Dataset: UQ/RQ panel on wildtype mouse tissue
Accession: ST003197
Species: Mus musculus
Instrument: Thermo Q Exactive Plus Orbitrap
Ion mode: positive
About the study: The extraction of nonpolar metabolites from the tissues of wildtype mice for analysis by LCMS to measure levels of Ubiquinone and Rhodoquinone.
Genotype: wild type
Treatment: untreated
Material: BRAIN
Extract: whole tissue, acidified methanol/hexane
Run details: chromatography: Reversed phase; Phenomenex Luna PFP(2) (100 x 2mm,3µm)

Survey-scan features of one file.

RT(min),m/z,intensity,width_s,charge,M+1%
9.77,833.485,4.0e4,2,-,-
9.77,695.504,3.2e4,9,-,-
9.77,775.995,2.9e4,2,-,-
9.77,747.614,2.7e4,7,-,-
9.77,785.478,2.4e4,2,-,-
9.77,780.536,2.4e4,1,-,-
9.77,851.960,2.3e4,1,-,-
9.77,829.704,2.3e4,12,-,-
9.77,796.490,4.4e4,2,-,-
9.77,915.441,3.8e4,3,-,-
9.77,807.581,3.3e4,8,-,-
9.77,784.996,3.0e4,3,-,-
9.77,804.007,1.9e4,3,-,-
9.77,804.475,5.9e4,2,1,82
9.77,850.460,5.1e4,1,-,-
9.77,764.898,5.0e4,12,3,148
9.77,864.613,5.0e4,5,-,-
9.77,648.624,3.6e4,10,-,-
9.77,721.592,2.8e4,7,-,-
9.77,782.539,2.7e4,2,-,-
9.77,622.370,2.6e4,3,-,-
9.77,809.549,2.4e4,3,-,-
9.77,819.950,2.1e4,2,-,-
9.77,636.382,1.5e4,3,-,-
9.78,833.670,4.6e4,8,-,-
9.78,763.604,4.4e4,6,-,-
9.78,796.509,3.8e4,2,2,133
9.78,862.610,3.1e4,1,-,-
9.78,743.449,2.7e4,4,1,66
9.78,819.929,2.4e4,1,-,-
9.78,710.597,2.3e4,6,1,64
9.78,820.949,2.2e4,1,-,-
9.78,696.506,2.1e4,7,-,-
9.78,610.340,1.5e4,2,-,-
9.78,835.611,5.4e4,5,-,-
9.78,913.435,3.3e4,1,-,-
9.78,908.633,2.6e4,1,-,-
9.78,957.354,2.4e4,3,-,-
9.78,650.636,1.7e4,4,-,-
9.78,935.459,4.9e4,3,-,-
